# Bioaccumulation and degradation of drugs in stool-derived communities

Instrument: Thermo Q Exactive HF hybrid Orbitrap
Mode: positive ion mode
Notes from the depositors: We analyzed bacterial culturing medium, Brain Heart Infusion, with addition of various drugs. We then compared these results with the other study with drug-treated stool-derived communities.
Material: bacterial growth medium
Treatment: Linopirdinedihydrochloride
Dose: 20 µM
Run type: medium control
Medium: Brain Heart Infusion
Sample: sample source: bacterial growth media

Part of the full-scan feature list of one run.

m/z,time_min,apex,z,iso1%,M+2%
346.2088,2.90,3.4e5,-,-,-
490.2860,2.90,3.2e5,-,-,-
310.1762,2.91,3.7e6,1,12,-
259.1402,2.91,3.4e6,1,11,-
178.0711,2.91,3.2e6,-,-,-
204.0980,2.91,2.6e6,-,-,-
405.7110,2.91,1.0e6,-,-,-
411.1617,2.91,7.2e5,-,-,-
363.2009,2.91,5.7e5,-,-,-
401.7260,2.91,4.9e5,-,-,-
339.1401,2.91,4.6e5,-,-,-
470.2497,2.91,4.2e5,-,-,-
125.0711,2.91,3.8e5,-,-,-
350.1561,2.91,3.5e5,-,-,-
235.0925,2.92,4.5e6,-,-,-
157.1085,2.92,4.4e6,2,14,-
295.1137,2.92,4.3e6,1,10,-
324.0593,2.92,2.9e6,-,-,-
282.1184,2.92,2.7e6,-,-,-
133.5844,2.92,2.5e6,-,-,-
192.0867,2.92,1.9e6,-,-,-
220.0816,2.92,1.6e6,-,-,-
274.1034,2.92,1.4e6,-,-,-
561.2515,2.92,1.2e6,-,-,-
112.0508,2.92,1.1e6,-,-,-
408.2095,2.92,1.0e6,-,-,-
222.0973,2.92,6.8e5,-,-,-
389.2153,2.92,6.5e5,-,-,-
546.2888,2.92,5.3e5,-,-,-
886.4143,2.92,4.5e5,-,-,-
317.1457,2.92,4.4e5,-,-,-
590.2992,2.92,4.4e5,-,-,-
171.1129,2.92,4.1e5,-,-,-
253.1296,2.92,4.4e6,1,10,-
305.1456,2.92,4.0e6,-,-,-
303.2028,2.92,3.7e6,1,13,-
262.1035,2.92,2.7e6,-,-,-
161.1285,2.92,2.2e6,-,-,-
250.0923,2.92,2.1e6,-,-,-
646.3232,2.92,2.0e6,3,132,-
259.0926,2.92,1.5e6,-,-,-
231.0977,2.92,1.5e6,-,-,-
381.7111,2.92,1.4e6,-,-,-
309.1294,2.92,1.2e6,-,-,-
238.0922,2.92,1.2e6,-,-,-
253.0854,2.92,1.1e6,-,-,-
313.1746,2.92,1.1e6,-,-,-
292.1028,2.92,1.0e6,-,-,-
435.1726,2.92,8.2e5,-,-,-
378.1509,2.92,8.1e5,-,-,-
306.1296,2.92,7.8e5,-,-,-
344.2002,2.92,7.7e5,-,-,-
249.1452,2.92,7.7e5,-,-,-
347.1564,2.92,7.7e5,-,-,-
264.1191,2.92,7.4e5,-,-,-
265.1948,2.92,6.7e5,-,-,-
555.2050,2.92,6.5e5,-,-,-
556.2989,2.92,6.3e5,-,-,-
389.1668,2.92,6.0e5,-,-,-
390.9206,2.92,5.3e5,-,-,-
388.1828,2.92,4.5e5,-,-,-
279.1977,2.92,4.4e5,-,-,-
324.1670,2.92,4.3e5,-,-,-
349.1719,2.92,3.9e5,-,-,-
197.0922,2.92,3.8e5,-,-,-
334.1245,2.92,3.7e5,-,-,-
381.1507,2.92,3.7e5,-,-,-
634.3549,2.92,3.4e5,-,-,-
276.1192,2.93,4.5e6,1,13,-
143.1054,2.93,3.6e6,-,-,-
234.1085,2.93,3.5e6,1,10,-
375.2238,2.93,3.1e6,1,21,-
136.5896,2.93,3.1e6,-,-,-
285.2035,2.93,2.4e6,-,-,-
361.2080,2.93,1.2e6,-,-,-
404.2504,2.93,1.0e6,-,-,-
436.2406,2.93,9.3e5,-,-,-
432.2438,2.93,8.4e5,-,-,-
481.1600,2.93,7.7e5,-,-,-
152.0568,2.93,7.6e5,-,-,-
440.2385,2.93,7.4e5,-,-,-
435.2413,2.93,5.7e5,-,-,-
342.1775,2.93,5.3e5,-,-,-
334.1802,2.93,5.3e5,-,-,-
395.2037,2.93,5.3e5,-,-,-
476.2712,2.93,4.8e5,-,-,-
195.1233,2.93,4.8e5,-,-,-
762.4153,2.93,4.5e5,-,-,-
143.6075,2.93,4.1e5,-,-,-
272.1718,2.94,4.2e6,1,11,-
446.2611,2.94,3.7e6,1,22,-
476.1991,2.94,3.5e6,1,23,-
364.0655,2.94,3.3e6,-,-,-
157.0744,2.94,3.2e6,-,-,-
361.2197,2.94,1.3e6,-,-,-
589.3095,2.94,1.0e6,2,75,-
251.1918,2.94,9.9e5,-,-,-
95.0608,2.94,9.6e5,-,-,-
408.2340,2.94,9.5e5,-,-,-
221.0769,2.94,8.8e5,-,-,-
400.7189,2.94,8.8e5,-,-,-
93.0451,2.94,8.6e5,-,-,-
290.2075,2.94,8.1e5,-,-,-
695.6730,2.94,6.9e5,3,186,-
70.0656,2.94,5.5e5,-,-,-
265.2388,2.94,5.2e5,-,-,-
446.7352,2.94,4.7e5,-,-,-
130.0974,2.94,2.6e6,-,-,-
257.1973,2.94,1.9e6,-,-,-
400.2303,2.94,1.8e6,-,-,-
260.1718,2.94,1.4e6,-,-,-
261.1194,2.94,1.3e6,-,-,-
193.0819,2.94,1.2e6,-,-,-
315.2027,2.94,1.1e6,-,-,-
414.2463,2.94,9.3e5,-,-,-
83.0608,2.94,9.1e5,-,-,-
388.2307,2.94,6.4e5,-,-,-
427.2300,2.94,6.1e5,-,-,-
574.8064,2.94,6.0e5,-,-,-
533.2934,2.94,5.5e5,-,-,-
207.6267,2.94,5.3e5,-,-,-
258.0020,2.94,4.2e5,-,-,-
111.0555,2.94,3.6e5,-,-,-
158.0924,2.95,3.2e6,-,-,-
457.2770,2.95,2.3e6,1,33,-
175.7702,2.95,1.6e6,-,-,-
336.1401,2.95,1.6e6,-,-,-
174.4713,2.95,1.4e6,-,-,-
675.3307,2.95,1.3e6,-,-,-
675.2832,2.95,1.2e6,-,-,-
252.1345,2.95,1.2e6,-,-,-
181.1566,2.95,1.1e6,-,-,-
112.0872,2.95,1.0e6,-,-,-
315.7130,2.95,7.6e5,-,-,-
272.1897,2.95,6.4e5,-,-,-
263.0873,2.96,2.2e6,-,-,-
322.7082,2.96,1.5e6,-,-,-
275.1791,2.96,7.4e5,-,-,-
258.1871,2.96,7.1e5,-,-,-
582.8030,2.96,7.0e5,-,-,-
147.6141,2.96,5.8e5,-,-,-
241.1294,2.96,4.9e5,-,-,-
735.3742,2.96,4.3e5,-,-,-
462.2551,2.96,4.1e5,-,-,-
577.2465,2.96,2.2e6,-,-,-
138.1366,2.96,1.9e6,-,-,-
317.1932,2.96,1.6e6,-,-,-
174.1350,2.96,1.0e6,-,-,-
92.1313,2.96,9.2e5,-,-,-
102.0917,2.96,9.1e5,-,-,-
371.6632,2.96,6.5e5,-,-,-
146.1289,2.96,6.0e5,-,-,-
301.1873,2.96,6.0e5,-,-,-
113.0711,2.96,5.6e5,-,-,-
438.7359,2.96,5.0e5,2,78,-
475.2876,2.96,4.6e5,-,-,-
491.2554,2.96,3.3e5,-,-,-
372.2242,2.97,2.4e6,-,-,-
293.2184,2.97,1.8e6,-,-,-
101.1076,2.97,1.3e6,-,-,-
313.1870,2.97,1.3e6,-,-,-
131.0835,2.97,1.0e6,-,-,-
669.3514,2.97,8.5e5,-,-,-
431.2615,2.97,8.2e5,-,-,-
89.0601,2.97,5.2e5,-,-,-
652.3273,2.97,4.6e5,-,-,-
503.2822,2.97,3.8e5,-,-,-
430.2411,2.98,3.1e6,1,24,-
213.0982,2.98,3.1e6,-,-,-
490.2146,2.98,2.8e6,1,21,-
396.2368,2.98,2.8e6,2,41,-
70.0657,2.98,1.7e6,-,-,-
112.0759,2.98,1.2e6,-,-,-
191.0663,2.98,8.9e5,-,-,-
611.3044,2.98,8.9e5,-,-,-
517.2742,2.98,8.3e5,-,-,-
120.6073,2.98,8.0e5,-,-,-
390.2348,2.98,7.0e5,-,-,-
289.1870,2.98,3.0e6,-,-,-
257.2336,2.98,2.8e6,-,-,-
247.6580,2.98,2.5e6,-,-,-
391.2009,2.98,2.3e6,-,-,-
494.3086,2.98,2.1e6,1,27,-
360.2242,2.98,1.5e6,-,-,-
558.3250,2.98,1.4e6,-,-,-
231.6227,2.98,1.1e6,-,-,-
411.2170,2.98,1.1e6,-,-,-
533.2749,2.98,9.2e5,-,-,-
402.2343,2.98,8.9e5,-,-,-
219.1472,2.98,5.1e5,-,-,-
127.0867,2.98,4.9e5,-,-,-
329.1936,2.98,4.5e5,-,-,-
99.0920,2.98,3.5e5,-,-,-
321.1406,2.99,4.1e6,-,-,-
257.1245,2.99,2.4e6,-,-,-
391.1460,2.99,2.3e6,-,-,-
262.1035,2.99,1.8e6,-,-,-
522.7643,2.99,1.5e6,2,68,-
285.1195,2.99,1.4e6,-,-,-
657.3288,2.99,1.2e6,2,75,-
260.0531,2.99,1.2e6,-,-,-
347.2043,2.99,1.1e6,-,-,-
493.1783,2.99,1.1e6,-,-,-
695.3409,2.99,1.0e6,2,61,-
477.7515,2.99,9.1e5,2,51,-
257.1791,2.99,8.7e5,-,-,-
249.0719,2.99,8.1e5,-,-,-
439.5899,2.99,6.5e5,-,-,-
267.1565,2.99,6.5e5,-,-,-
425.2622,2.99,4.5e5,-,-,-
358.2085,2.99,3.9e5,-,-,-
64.0884,2.99,3.3e5,-,-,-
201.1234,2.99,3.3e5,-,-,-
319.1976,3.00,2.4e6,-,-,-
375.1990,3.00,1.7e6,-,-,-
219.1340,3.00,1.4e6,-,-,-
416.2258,3.00,1.3e6,-,-,-
314.1462,3.00,1.0e6,-,-,-
534.2524,3.00,9.7e5,-,-,-
447.2566,3.00,8.5e5,-,-,-
327.2211,3.00,5.5e5,-,-,-
64.0327,3.00,5.4e5,-,-,-
461.2723,3.00,5.4e5,-,-,-
587.2922,3.00,5.0e5,-,-,-
258.1745,3.00,4.4e5,-,-,-
474.2566,3.00,4.4e5,-,-,-
318.1777,3.00,4.0e5,-,-,-
331.1977,3.00,4.0e5,-,-,-
431.2371,3.00,3.9e5,-,-,-
549.2467,3.00,3.7e5,-,-,-
347.1929,3.00,3.4e6,1,17,-
319.1614,3.00,2.0e6,1,14,-
251.1666,3.00,1.9e6,2,30,-
473.2724,3.00,1.4e6,-,-,-
489.2672,3.00,1.3e6,1,25,-
578.7962,3.00,1.2e6,2,62,-
416.2980,3.00,1.2e6,1,24,-
221.0769,3.00,9.6e5,-,-,-
662.3185,3.00,9.4e5,2,131,-
384.2066,3.00,6.3e5,-,-,-
322.1544,3.00,5.9e5,-,-,-
377.2152,3.00,5.8e5,-,-,-
406.1572,3.00,5.8e5,-,-,-
287.1482,3.00,5.7e5,-,-,-
291.1741,3.00,5.5e5,-,-,-
418.2292,3.00,5.5e5,-,-,-
588.2922,3.00,5.2e5,1,56,-
376.1463,3.00,5.1e5,-,-,-
458.2374,3.00,4.2e5,-,-,-
62.0395,3.00,3.3e5,-,-,-
270.1198,3.01,3.4e6,1,10,-
208.6527,3.01,3.3e6,2,20,-
266.1788,3.01,2.9e6,2,25,-
333.1884,3.01,2.1e6,-,-,-
318.1298,3.01,1.7e6,-,-,-
388.2919,3.01,1.6e6,1,25,-
294.1482,3.01,1.5e6,-,-,-
222.6558,3.01,1.3e6,-,-,-
523.7531,3.01,1.3e6,2,43,-
349.2079,3.01,8.1e5,-,-,-
230.1682,3.01,8.0e5,-,-,-
244.1715,3.01,7.8e5,-,-,-
226.0823,3.01,6.4e5,-,-,-
429.2456,3.01,5.3e5,-,-,-
448.2398,3.01,5.2e5,-,-,-
459.3295,3.01,4.4e5,-,-,-
340.1979,3.01,4.2e5,-,-,-
214.1015,3.01,3.5e5,-,-,-
192.1238,3.01,3.3e5,-,-,-
342.1411,3.01,3.3e5,-,-,-
476.2335,3.01,3.2e5,-,-,-
377.1306,3.02,3.8e6,1,13,-
649.8194,3.02,1.6e6,2,73,-
194.6497,3.02,1.6e6,2,24,-
346.2086,3.02,1.2e6,-,-,-
277.1507,3.02,1.1e6,-,-,-
467.7413,3.02,1.1e6,2,50,-
163.1078,3.02,9.2e5,-,-,-
405.2100,3.02,7.7e5,-,-,-
237.1758,3.02,6.9e5,-,-,-
654.3586,3.02,6.5e5,-,-,-
374.2149,3.02,6.0e5,-,-,-
287.2443,3.02,5.6e5,-,-,-
287.6728,3.02,5.5e5,-,-,-
294.6896,3.02,5.4e5,-,-,-
80.0500,3.02,4.9e5,-,-,-
256.6445,3.02,4.6e5,-,-,-
418.2045,3.02,4.4e5,-,-,-
445.3136,3.02,4.3e5,-,-,-
349.2171,3.02,4.0e5,-,-,-
434.2380,3.02,3.4e5,-,-,-
489.2249,3.02,3.2e5,-,-,-
361.1832,3.02,1.7e6,-,-,-
205.1185,3.02,1.3e6,-,-,-
338.5131,3.02,1.3e6,3,79,-
526.7731,3.02,1.1e6,2,40,-
215.6480,3.02,1.0e6,-,-,-
377.2032,3.02,1.0e6,-,-,-
360.1989,3.02,7.8e5,-,-,-
409.7349,3.02,6.7e5,-,-,-
244.1240,3.02,6.6e5,-,-,-
618.3096,3.02,6.5e5,-,-,-
279.6774,3.02,6.3e5,-,-,-
473.3449,3.02,6.0e5,-,-,-
525.3150,3.02,5.7e5,-,-,-
803.3775,3.02,5.6e5,-,-,-
323.2002,3.02,5.5e5,-,-,-
258.6790,3.02,4.9e5,-,-,-
325.1668,3.02,4.6e5,-,-,-
408.2088,3.02,4.4e5,-,-,-
459.2572,3.02,3.7e5,-,-,-
390.2105,3.02,3.4e5,-,-,-
322.1874,3.02,3.4e5,-,-,-
434.2237,3.02,3.2e5,-,-,-
591.2941,3.03,4.2e6,2,65,-
289.1620,3.03,3.5e6,1,14,27
387.7127,3.03,2.4e6,2,38,-
201.6449,3.03,1.7e6,-,-,-
199.1317,3.03,1.5e6,2,24,-
404.2272,3.03,1.5e6,2,34,-
325.1477,3.03,1.4e6,2,39,-
335.1927,3.03,1.3e6,-,-,-
551.2312,3.03,1.2e6,1,28,-
271.1038,3.03,1.2e6,-,-,-
376.2193,3.03,1.2e6,-,-,-
273.1738,3.03,9.6e5,-,-,-
414.2167,3.03,8.1e5,2,51,-
383.2403,3.03,8.1e5,1,26,-
489.1154,3.03,7.1e5,-,-,-
287.1773,3.03,6.7e5,-,-,-
315.6878,3.03,6.3e5,-,-,-
366.2125,3.03,5.5e5,-,-,-
363.1989,3.03,5.1e5,-,-,-
272.6821,3.03,4.8e5,-,-,-
287.6809,3.03,4.7e5,-,-,-
298.6851,3.03,4.7e5,-,-,-
294.6765,3.03,4.6e5,-,-,-
321.2081,3.03,4.6e5,-,-,-
311.1706,3.03,4.2e5,-,-,-
307.2051,3.03,4.0e5,-,-,-
512.2466,3.03,3.8e5,-,-,-
280.1694,3.03,3.5e5,-,-,-
337.6949,3.03,3.3e5,-,-,-
292.1634,3.03,3.3e5,-,-,-
290.1461,3.04,3.3e6,-,-,-
518.2654,3.04,2.3e6,2,62,-
374.2765,3.04,1.3e6,1,18,-
363.1876,3.04,1.3e6,-,-,-
295.1503,3.04,1.2e6,1,19,-
213.2075,3.04,1.2e6,-,-,-
380.2030,3.04,1.1e6,-,-,-
237.1635,3.04,9.6e5,2,22,-
332.1932,3.04,9.2e5,-,-,-
402.2827,3.04,8.3e5,-,-,-
432.2204,3.04,8.0e5,-,-,-
252.1626,3.04,7.6e5,2,27,-
391.1937,3.04,6.7e5,-,-,-
319.1728,3.04,5.6e5,-,-,-
233.1246,3.04,4.8e5,-,-,-
265.6744,3.04,4.8e5,-,-,-
238.1552,3.04,4.6e5,-,-,-
427.7096,3.04,3.7e5,-,-,-
309.6947,3.04,3.5e5,-,-,-
326.6745,3.04,3.4e5,-,-,-
206.1270,3.04,3.3e5,-,-,-
245.2337,3.04,3.3e5,-,-,-
404.2141,3.04,3.9e6,1,16,-
517.3348,3.04,2.9e6,1,27,-
362.2035,3.04,1.9e6,-,-,-
266.1662,3.04,1.2e6,2,26,-
187.6418,3.04,9.7e5,-,-,-
252.1694,3.04,6.9e5,-,-,-
410.2135,3.04,5.4e5,-,-,-
623.2159,3.04,5.4e5,-,-,-
419.2133,3.04,3.7e5,-,-,-
146.1653,3.05,2.2e6,-,-,-
390.1985,3.05,1.3e6,-,-,-
173.1342,3.05,9.6e5,-,-,-
391.1820,3.05,8.1e5,-,-,-
476.7111,3.05,4.6e5,2,47,-
551.1948,3.05,4.5e5,-,-,-
291.1555,3.05,3.5e5,-,-,-
388.7124,3.05,3.2e5,-,-,-
349.1722,3.06,1.7e6,1,15,-
238.1657,3.06,8.5e5,-,-,-
377.1668,3.06,5.8e5,-,-,-
308.1586,3.06,3.9e5,-,-,-
515.2638,3.06,3.9e5,2,63,-
518.2470,3.06,3.7e5,-,-,-
491.7884,3.07,1.8e6,2,44,-
259.6274,3.07,1.3e6,2,23,-
300.1976,3.07,7.1e5,-,-,-
401.8956,3.07,5.0e5,-,-,-
401.2632,3.07,4.4e5,2,46,-
236.1557,3.07,3.8e5,-,-,-
301.6848,3.07,3.7e5,-,-,-
400.2673,3.07,3.2e5,-,-,-
328.1946,3.07,7.5e5,3,42,-
200.6371,3.07,5.5e5,-,-,-
178.0712,3.07,5.2e5,-,-,-
